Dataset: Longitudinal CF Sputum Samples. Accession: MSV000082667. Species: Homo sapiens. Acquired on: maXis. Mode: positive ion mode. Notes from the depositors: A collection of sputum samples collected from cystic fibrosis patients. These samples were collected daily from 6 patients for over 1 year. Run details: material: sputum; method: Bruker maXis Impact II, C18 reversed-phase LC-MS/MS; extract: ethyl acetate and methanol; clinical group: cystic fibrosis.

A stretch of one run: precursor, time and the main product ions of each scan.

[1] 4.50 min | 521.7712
[86.0966, 4.8]
[103.0598, 3.1]
[110.0708, 4.6]
[120.0798, 100.0]
[121.0837, 5.4]
[136.0722, 4.6]
[166.0808, 4.0]
[187.1096, 2.8]
[201.1238, 5.1]
[213.0894, 4.5]
[215.1219, 6.0]
[217.1378, 12.2]
[229.1198, 2.8]
[245.1302, 11.5]
[249.1231, 17.8]
[263.1400, 13.6]
[264.1380, 3.6]
[267.1324, 16.4]
[279.1160, 2.8]
[279.1723, 9.8]
[360.1548, 6.9]
[384.2068, 3.0]
[389.2639, 4.4]
[396.1911, 4.1]
[417.2585, 8.1]
[418.2582, 3.7]
[512.7655, 11.8]
[513.2690, 6.7]

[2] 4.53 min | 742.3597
[120.0823, 29.8]
[146.1208, 17.6]
[157.0955, 18.2]
[213.0845, 21.7]
[213.1142, 24.6]
[215.1396, 54.9]
[229.1605, 34.4]
[246.0886, 17.2]
[257.1572, 17.6]
[284.1871, 15.5]
[298.1733, 16.9]
[300.1675, 34.9]
[301.1769, 16.3]
[375.2035, 17.2]
[518.2753, 18.2]
[597.8296, 15.8]
[611.2883, 15.8]
[643.6893, 23.2]
[653.7597, 19.5]
[663.3553, 20.3]
[671.8624, 15.6]
[686.0046, 15.9]
[722.9478, 22.7]
[723.1642, 31.8]
[729.3872, 18.1]
[740.3654, 24.1]
[740.4105, 43.1]
[742.3651, 100.0]

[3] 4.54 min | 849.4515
[129.1038, 7.4]
[187.1062, 18.4]
[189.1232, 8.9]
[249.1206, 6.9]
[475.2543, 11.3]
[552.3350, 7.5]
[558.2265, 13.7]
[558.2803, 7.4]
[574.2909, 41.5]
[575.3036, 7.1]
[581.2590, 6.9]
[625.4070, 12.8]
[674.3380, 7.1]
[683.2968, 10.5]
[713.8804, 7.9]
[725.4077, 17.0]
[725.8947, 8.5]
[772.0840, 10.0]
[772.8749, 6.8]
[784.3862, 9.6]
[785.3845, 7.9]
[789.6957, 8.9]
[807.9976, 60.0]
[809.0094, 9.2]
[815.4675, 13.0]
[846.9368, 22.4]
[847.4536, 9.2]
[849.4620, 100.0]

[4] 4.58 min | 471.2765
[117.0715, 10.3]
[120.0803, 57.0]
[129.1073, 8.3]
[132.1023, 9.2]
[183.1474, 10.7]
[199.1844, 13.8]
[210.1512, 8.9]
[227.1735, 14.5]
[229.1550, 100.0]
[230.1578, 10.9]
[233.1637, 25.0]
[243.1469, 22.7]
[249.1207, 9.3]
[274.1449, 12.5]
[290.7234, 10.3]
[303.1080, 14.2]
[339.1167, 10.0]
[341.1807, 8.9]
[342.2139, 20.8]
[374.1433, 12.2]
[416.2026, 11.3]
[417.2578, 8.4]
[418.2667, 8.9]
[418.8601, 10.6]
[437.2842, 9.1]
[442.2195, 10.1]
[455.2984, 24.7]
[456.3070, 13.8]

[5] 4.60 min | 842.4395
[165.1059, 5.9]
[229.1501, 5.8]
[265.0777, 6.8]
[276.1352, 12.9]
[279.1682, 7.6]
[344.1875, 8.9]
[389.2265, 6.4]
[390.2210, 6.1]
[477.2415, 7.8]
[573.6461, 6.0]
[576.3148, 6.0]
[643.2819, 7.6]
[648.3226, 6.1]
[696.3525, 6.1]
[697.3635, 6.0]
[704.9263, 5.8]
[751.3771, 6.1]
[759.8978, 9.1]
[760.8999, 8.0]
[761.3937, 10.3]
[775.8749, 5.8]
[788.6100, 6.0]
[834.4132, 5.8]
[836.3873, 8.7]
[839.9457, 7.8]
[840.1049, 6.1]
[840.4295, 17.1]
[842.4397, 100.0]

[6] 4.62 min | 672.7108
[86.0964, 8.5]
[120.0835, 15.2]
[129.1008, 20.4]
[173.1285, 12.3]
[184.0796, 8.5]
[186.1187, 7.7]
[226.1165, 11.4]
[229.1158, 13.2]
[244.1255, 7.7]
[245.1281, 10.2]
[263.1388, 20.4]
[277.1543, 9.8]
[360.1533, 17.7]
[374.2331, 8.7]
[416.2846, 9.7]
[473.2619, 8.4]
[507.2163, 8.6]
[554.2913, 19.5]
[557.3073, 11.0]
[567.3043, 9.1]
[593.3484, 12.6]
[614.0643, 7.8]
[644.4105, 9.1]
[654.3581, 14.3]
[655.3551, 14.0]
[663.0320, 9.5]
[669.7116, 13.7]
[672.7099, 100.0]

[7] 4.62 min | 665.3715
[120.0797, 16.8]
[132.1011, 13.8]
[136.0782, 11.6]
[169.0940, 9.3]
[173.1267, 100.0]
[201.1225, 41.7]
[228.1386, 11.3]
[229.1197, 13.4]
[229.1524, 11.6]
[260.1976, 14.1]
[270.1460, 10.6]
[279.1685, 9.5]
[288.1593, 16.3]
[312.1469, 9.9]
[393.2278, 10.2]
[411.1956, 12.4]
[428.2858, 21.5]
[429.2881, 13.2]
[443.2498, 32.3]
[588.3170, 9.4]
[588.7996, 16.9]
[589.2969, 10.0]
[591.3459, 40.1]
[592.3405, 9.8]
[645.3425, 21.9]
[645.8341, 12.8]
[659.7170, 10.3]
[662.3351, 11.4]

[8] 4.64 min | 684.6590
[120.0801, 13.0]
[146.1160, 8.5]
[159.0885, 6.8]
[175.0686, 10.5]
[189.0843, 8.2]
[199.1747, 6.0]
[203.0680, 6.8]
[204.0694, 7.2]
[229.1520, 14.1]
[231.1721, 8.9]
[247.1100, 100.0]
[248.1094, 16.9]
[250.1622, 6.2]
[263.1535, 6.7]
[264.1371, 7.4]
[272.1207, 6.1]
[302.1798, 6.3]
[332.1051, 7.1]
[342.2029, 7.5]
[398.2095, 5.8]
[427.2846, 8.5]
[455.2829, 10.0]
[479.2664, 6.0]
[505.2762, 5.8]
[564.5920, 7.5]
[596.2874, 8.2]
[627.7006, 6.0]
[638.3486, 6.3]

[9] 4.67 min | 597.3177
[86.0967, 22.4]
[102.0540, 16.7]
[120.0827, 26.9]
[132.1044, 20.3]
[159.0927, 13.9]
[169.1342, 11.1]
[197.1281, 25.1]
[243.1346, 100.0]
[261.1471, 13.3]
[262.1397, 12.1]
[265.1208, 13.5]
[268.1642, 13.9]
[283.1743, 11.3]
[299.1771, 12.3]
[302.1371, 18.7]
[315.1631, 11.8]
[372.1699, 13.7]
[374.2304, 18.7]
[414.7270, 11.4]
[415.2151, 13.6]
[443.2254, 11.6]
[531.3130, 11.5]
[542.2606, 12.9]
[560.2578, 13.7]
[562.3032, 23.6]
[573.3127, 11.7]
[580.2819, 11.7]
[589.3051, 11.3]

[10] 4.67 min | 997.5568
[168.0670, 20.8]
[215.1380, 13.5]
[366.1434, 22.0]
[430.2281, 9.1]
[508.7223, 10.1]
[516.3346, 9.8]
[591.6655, 9.0]
[657.2158, 8.4]
[686.6758, 10.6]
[695.7003, 8.7]
[711.7554, 12.0]
[738.3785, 11.8]
[776.0492, 10.9]
[784.9292, 8.3]
[827.6678, 11.1]
[871.8723, 10.3]
[884.1358, 9.4]
[899.8697, 8.3]
[908.1116, 10.4]
[922.0112, 22.5]
[943.8853, 11.5]
[992.5118, 9.6]
[993.9916, 10.0]
[994.5159, 12.7]
[994.9989, 10.8]
[995.5179, 13.0]
[996.0018, 12.2]
[997.5485, 100.0]

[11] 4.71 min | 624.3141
[86.0955, 9.4]
[120.0817, 27.1]
[129.1032, 13.3]
[132.0999, 21.3]
[166.0880, 15.5]
[185.1611, 9.6]
[187.1435, 27.0]
[211.1413, 8.9]
[215.1383, 10.1]
[223.1084, 9.6]
[226.1590, 14.2]
[233.1646, 10.7]
[247.1093, 100.0]
[248.1094, 14.4]
[260.2023, 13.9]
[337.1552, 9.6]
[359.2744, 10.1]
[490.8203, 8.7]
[507.7475, 8.6]
[523.7743, 8.8]
[547.0992, 10.6]
[549.8190, 12.3]
[560.3563, 9.6]
[569.3552, 9.6]
[618.1065, 13.4]
[620.1079, 9.3]
[621.9622, 13.1]
[622.0221, 37.4]

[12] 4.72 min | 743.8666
[116.0689, 27.8]
[120.0789, 34.0]
[202.0792, 39.8]
[229.1550, 57.3]
[242.1464, 36.5]
[246.0885, 74.5]
[397.2815, 78.0]
[399.1904, 29.9]
[462.1864, 30.7]
[510.3719, 51.2]
[560.3408, 58.3]
[564.3152, 58.1]
[589.2930, 26.3]
[592.2819, 26.1]
[652.3549, 34.8]
[659.3986, 47.7]
[660.3646, 27.0]
[677.4034, 25.9]
[723.1521, 29.9]
[733.8794, 35.3]
[734.3590, 28.4]
[736.3385, 27.4]
[736.8556, 32.6]
[737.5839, 27.0]
[740.0379, 32.6]
[741.7441, 27.6]
[742.3660, 92.1]
[743.8645, 100.0]

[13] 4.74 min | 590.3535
[120.0784, 17.9]
[177.0871, 10.5]
[185.1651, 25.8]
[200.1384, 9.3]
[201.1223, 20.3]
[212.1025, 36.9]
[213.1072, 11.1]
[228.1346, 10.4]
[229.1186, 56.4]
[230.1156, 8.5]
[231.1672, 23.9]
[258.1025, 8.0]
[297.1748, 12.3]
[325.1910, 16.4]
[326.1856, 11.3]
[341.2158, 17.8]
[342.2017, 100.0]
[343.2071, 24.8]
[349.1557, 19.0]
[425.2435, 13.2]
[440.2893, 18.7]
[441.2703, 15.9]
[442.2703, 57.2]
[443.2646, 20.4]
[448.2166, 10.4]
[493.2486, 9.6]
[509.2693, 24.1]
[588.3397, 8.5]

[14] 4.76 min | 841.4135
[120.0830, 3.8]
[187.0697, 5.9]
[202.0788, 3.5]
[258.1086, 8.1]
[276.1213, 10.9]
[321.1543, 3.7]
[331.1408, 4.9]
[347.1612, 6.6]
[349.1509, 17.9]
[350.1510, 3.9]
[381.1762, 3.3]
[448.2253, 11.3]
[449.2157, 3.1]
[611.8073, 2.9]
[617.3393, 3.2]
[668.3330, 2.9]
[677.2889, 3.3]
[703.8597, 8.9]
[704.3604, 4.9]
[740.8669, 2.8]
[790.3761, 2.9]
[796.8882, 14.1]
[797.3818, 9.7]
[797.8980, 4.5]
[832.4022, 4.7]
[832.9096, 5.3]
[839.4434, 8.1]
[841.4131, 100.0]

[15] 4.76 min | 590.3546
[86.1020, 19.8]
[110.0719, 15.1]
[146.0595, 12.3]
[169.0961, 13.3]
[185.1596, 44.5]
[200.1398, 17.0]
[201.1227, 37.6]
[212.1037, 30.8]
[228.1333, 30.0]
[229.1211, 66.7]
[231.1671, 13.5]
[247.1394, 12.3]
[296.2025, 13.3]
[297.1876, 13.8]
[313.2172, 12.6]
[314.2062, 16.9]
[325.1884, 19.2]
[341.2133, 34.7]
[342.2015, 76.3]
[343.2061, 32.7]
[424.2602, 12.4]
[425.2341, 30.8]
[440.2817, 15.8]
[441.2815, 41.9]
[442.2630, 100.0]
[443.2746, 15.6]
[489.9711, 12.7]
[509.2723, 16.7]

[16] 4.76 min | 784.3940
[197.1284, 17.2]
[204.0857, 27.8]
[229.1568, 16.6]
[235.1022, 60.3]
[263.1400, 21.3]
[276.1166, 14.5]
[334.1685, 29.6]
[335.1835, 15.8]
[379.1521, 18.2]
[448.2169, 37.5]
[525.2299, 27.0]
[625.3295, 18.8]
[625.8236, 22.3]
[646.8286, 31.4]
[657.8489, 21.0]
[667.2363, 16.2]
[676.3676, 26.0]
[688.4377, 25.6]
[692.3034, 14.9]
[707.8290, 16.2]
[712.3716, 16.9]
[720.8465, 19.1]
[727.0388, 14.5]
[739.8644, 29.7]
[745.3990, 23.0]
[775.3999, 17.5]
[782.5052, 21.9]
[784.3890, 100.0]

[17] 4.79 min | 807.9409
[213.1609, 9.8]
[215.2078, 8.0]
[229.1541, 100.0]
[230.1547, 11.3]
[243.1693, 17.7]
[246.1897, 7.8]
[427.2220, 13.8]
[442.2674, 8.4]
[447.7401, 8.5]
[494.2693, 7.7]
[503.3399, 7.7]
[517.0880, 7.7]
[581.5933, 9.2]
[617.3467, 7.9]
[644.3378, 11.9]
[644.8318, 9.8]
[658.8502, 7.6]
[689.3764, 8.2]
[694.8713, 9.8]
[697.8242, 7.9]
[714.8613, 8.2]
[722.1080, 8.3]
[742.9548, 8.8]
[750.2762, 8.4]
[756.4240, 7.4]
[770.3247, 10.4]
[803.0627, 9.1]
[803.9349, 8.9]

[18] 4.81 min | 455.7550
[115.0893, 10.2]
[120.0762, 13.0]
[131.0542, 8.3]
[140.0680, 10.3]
[169.1306, 20.4]
[190.0826, 8.4]
[201.0438, 8.8]
[229.1542, 100.0]
[230.1552, 11.5]
[231.1048, 10.0]
[259.1064, 14.1]
[260.1059, 8.6]
[316.1142, 9.2]
[316.1340, 9.3]
[317.1307, 9.3]
[327.1690, 9.9]
[335.1849, 7.9]
[352.1808, 8.4]
[364.1946, 9.0]
[373.1461, 22.1]
[374.1498, 11.1]
[386.1243, 8.3]
[391.6993, 9.5]
[395.9591, 12.8]
[397.7057, 9.3]
[407.7140, 8.4]
[423.0463, 10.2]
[453.2349, 11.2]

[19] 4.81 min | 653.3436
[129.1037, 13.0]
[136.0775, 10.8]
[201.1212, 11.4]
[212.1030, 26.3]
[229.1553, 39.1]
[231.1671, 24.0]
[243.1321, 12.6]
[246.0886, 49.1]
[248.0904, 10.9]
[261.1580, 12.9]
[279.1826, 11.3]
[341.2205, 18.3]
[345.1595, 13.6]
[356.2076, 10.9]
[359.1706, 38.7]
[360.1694, 15.6]
[372.1587, 28.5]
[425.2430, 16.0]
[442.2656, 100.0]
[444.2607, 22.5]
[458.2346, 19.3]
[472.2599, 32.9]
[473.2455, 14.3]
[509.2961, 10.4]
[543.3254, 13.7]
[554.2891, 11.9]
[571.3243, 85.0]
[622.3594, 11.5]

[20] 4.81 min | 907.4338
[169.1313, 3.8]
[187.0721, 4.2]
[214.1176, 5.4]
[229.1551, 17.7]
[230.1559, 4.0]
[333.1208, 5.0]
[347.1535, 7.3]
[417.7213, 4.6]
[425.2723, 48.4]
[459.2289, 5.3]
[486.2314, 22.1]
[487.2319, 11.0]
[487.7565, 4.1]
[641.3296, 4.6]
[654.3613, 11.1]
[674.2760, 4.7]
[682.3515, 100.0]
[683.3535, 25.1]
[688.3464, 3.9]
[776.3912, 4.0]
[782.1266, 4.2]
[834.4199, 4.8]
[843.0488, 4.8]
[862.9083, 5.0]
[888.4282, 4.4]
[898.4269, 4.6]
[903.9388, 5.0]
[907.4257, 25.6]

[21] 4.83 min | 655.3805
[86.0960, 27.5]
[212.1025, 35.7]
[215.1374, 11.4]
[229.1554, 29.1]
[231.1702, 15.4]
[243.1324, 14.3]
[246.0896, 68.1]
[325.1910, 21.1]
[341.2167, 19.8]
[345.1599, 17.6]
[359.1733, 100.0]
[360.1782, 29.1]
[425.2407, 18.4]
[440.2863, 11.5]
[442.2657, 85.7]
[443.2670, 21.5]
[455.2353, 11.8]
[458.2444, 30.3]
[459.2469, 10.6]
[472.2550, 75.8]
[509.2711, 21.7]
[510.2808, 11.1]
[526.3023, 13.2]
[543.3261, 20.8]
[554.3010, 17.8]
[571.3270, 81.8]
[572.3279, 14.1]
[622.3528, 37.8]

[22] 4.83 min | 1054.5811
[406.2025, 5.9]
[413.2365, 4.8]
[419.2186, 15.6]
[420.2293, 5.3]
[490.3140, 5.5]
[505.2702, 5.9]
[518.2951, 36.1]
[519.2958, 12.2]
[532.3217, 4.3]
[537.3024, 7.1]
[631.3792, 21.2]
[632.3796, 11.8]
[647.3400, 13.0]
[648.3452, 5.5]
[661.3646, 8.2]
[691.3871, 6.3]
[760.4213, 45.4]
[761.4245, 17.2]
[762.4183, 4.6]
[778.4371, 4.3]
[810.4028, 4.7]
[895.4901, 8.6]
[923.4859, 25.4]
[924.4922, 16.3]
[925.4963, 5.2]
[1036.5669, 5.8]
[1052.5203, 5.9]
[1054.5764, 100.0]

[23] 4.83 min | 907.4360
[301.2184, 9.6]
[425.2720, 20.8]
[445.7237, 10.4]
[463.1710, 9.7]
[499.2777, 9.6]
[654.3764, 11.9]
[655.3559, 11.7]
[672.3629, 10.1]
[677.8171, 16.9]
[682.3545, 87.6]
[683.3555, 32.6]
[688.8508, 9.4]
[718.9101, 10.5]
[769.3682, 10.2]
[769.8761, 11.6]
[808.3793, 12.0]
[827.4267, 9.3]
[834.4294, 13.3]
[858.4568, 9.4]
[862.4092, 15.0]
[862.9100, 10.3]
[871.8842, 9.8]
[887.7123, 10.4]
[904.0072, 12.6]
[904.2832, 9.7]
[905.3998, 9.4]
[905.4894, 9.9]
[907.4333, 100.0]

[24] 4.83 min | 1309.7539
[204.0819, 5.2]
[274.0910, 5.4]
[359.1750, 7.3]
[464.7433, 7.0]
[542.2408, 5.6]
[557.2971, 6.0]
[571.3339, 10.2]
[572.3158, 5.3]
[657.2260, 8.7]
[691.3721, 6.5]
[694.3037, 6.5]
[705.3021, 7.6]
[706.2913, 8.0]
[711.3165, 5.3]
[739.4363, 34.9]
[739.4908, 8.5]
[740.4323, 10.7]
[751.3879, 5.6]
[852.4611, 5.6]
[868.5070, 7.3]
[1115.9496, 6.4]
[1161.5039, 6.3]
[1175.6260, 5.8]
[1289.9136, 6.2]
[1300.7529, 5.3]
[1306.7070, 15.2]
[1307.7245, 20.7]
[1309.7605, 100.0]

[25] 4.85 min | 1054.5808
[168.0696, 6.3]
[243.1306, 6.2]
[349.1575, 7.0]
[413.2436, 5.9]
[419.2350, 10.4]
[490.3053, 12.3]
[518.2957, 22.9]
[519.3025, 14.7]
[537.2941, 10.4]
[604.3937, 8.5]
[631.3774, 27.8]
[632.3806, 8.8]
[633.3967, 8.2]
[647.3418, 15.5]
[661.3542, 6.1]
[732.4304, 9.1]
[760.4221, 43.6]
[761.4297, 18.5]
[762.4189, 12.1]
[810.3945, 10.0]
[895.4861, 7.6]
[907.2802, 7.9]
[919.4338, 6.9]
[922.0040, 15.2]
[923.4838, 29.9]
[924.4847, 20.4]
[1036.5787, 6.6]
[1054.5812, 100.0]

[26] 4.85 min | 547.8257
[86.0968, 4.5]
[106.0473, 3.6]
[110.0747, 4.4]
[159.0899, 3.8]
[173.1264, 20.4]
[183.1455, 4.6]
[201.1283, 6.6]
[229.1554, 100.0]
[230.1562, 7.1]
[240.1189, 4.6]
[280.1622, 3.6]
[281.1068, 4.0]
[325.2585, 3.6]
[331.1907, 3.7]
[353.2266, 4.7]
[355.1577, 4.3]
[369.2195, 3.8]
[410.2744, 3.7]
[468.2493, 5.6]
[482.2776, 5.0]
[488.5656, 3.8]
[491.2548, 3.8]
[496.3120, 5.6]
[496.3734, 3.8]
[497.2999, 4.1]
[522.7901, 3.6]
[536.3401, 5.7]
[546.3025, 3.8]

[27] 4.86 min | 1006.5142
[217.1220, 6.1]
[221.0964, 5.3]
[229.1200, 8.1]
[298.1034, 5.3]
[332.2151, 5.9]
[408.2158, 11.5]
[431.1773, 10.4]
[439.2800, 5.6]
[546.2947, 14.7]
[795.0588, 5.1]
[800.3535, 5.2]
[826.4028, 5.1]
[843.2451, 5.0]
[843.3763, 5.3]
[853.9236, 5.2]
[900.9257, 5.4]
[914.4061, 5.2]
[923.4408, 5.7]
[923.5065, 10.0]
[923.9942, 7.7]
[924.9723, 5.6]
[944.0037, 17.2]
[947.8013, 6.7]
[958.9692, 5.3]
[969.8572, 5.2]
[1004.5905, 5.9]
[1004.8647, 7.1]
[1006.5119, 100.0]

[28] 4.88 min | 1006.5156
[136.0733, 8.0]
[163.0673, 8.4]
[175.0741, 8.6]
[229.1526, 8.0]
[230.1549, 9.1]
[300.1902, 16.7]
[373.2083, 10.5]
[408.2213, 13.1]
[501.2543, 9.7]
[546.3847, 8.1]
[609.0150, 8.2]
[700.7725, 9.3]
[741.3751, 11.4]
[757.1007, 10.0]
[867.4336, 19.9]
[898.4611, 9.2]
[911.5192, 13.6]
[923.4778, 14.9]
[938.4791, 11.1]
[943.9960, 9.9]
[966.2342, 9.6]
[987.4615, 8.8]
[1000.9893, 9.5]
[1001.7639, 12.7]
[1003.0236, 11.2]
[1003.5317, 20.2]
[1004.0366, 11.9]
[1006.5099, 100.0]

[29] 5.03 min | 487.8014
[102.1046, 89.9]
[110.0725, 84.1]
[132.0992, 84.8]
[146.0925, 68.1]
[170.0633, 71.0]
[185.1650, 62.3]
[187.0869, 66.7]
[213.1574, 90.6]
[217.1345, 66.7]
[219.1371, 71.7]
[229.1580, 79.7]
[233.1705, 73.9]
[237.1496, 75.4]
[242.1577, 94.9]
[258.1040, 100.0]
[271.1542, 66.7]
[277.1087, 65.2]
[321.0608, 65.9]
[359.0721, 65.9]
[360.1713, 87.7]
[360.9923, 69.6]
[388.1473, 94.2]
[398.7579, 73.2]
[405.1737, 96.4]
[408.7061, 63.0]
[457.0458, 73.9]
[469.1549, 63.8]
[482.2564, 63.8]

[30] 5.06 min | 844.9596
[86.0967, 24.1]
[201.1227, 16.8]
[217.1400, 21.6]
[229.1152, 16.6]
[233.1155, 22.1]
[314.2121, 12.6]
[346.1961, 39.6]
[347.1957, 14.4]
[429.2252, 12.3]
[588.3051, 18.1]
[615.8129, 14.2]
[660.3470, 19.3]
[663.3561, 19.1]
[663.8645, 18.3]
[664.3619, 12.8]
[672.3715, 18.9]
[672.8748, 15.8]
[728.9011, 35.0]
[729.4030, 24.9]
[786.4158, 31.9]
[786.9161, 12.5]
[787.4147, 13.8]
[835.9734, 13.6]
[836.4570, 12.8]
[841.9780, 11.9]
[843.1272, 20.1]
[843.3533, 12.3]
[844.9611, 100.0]
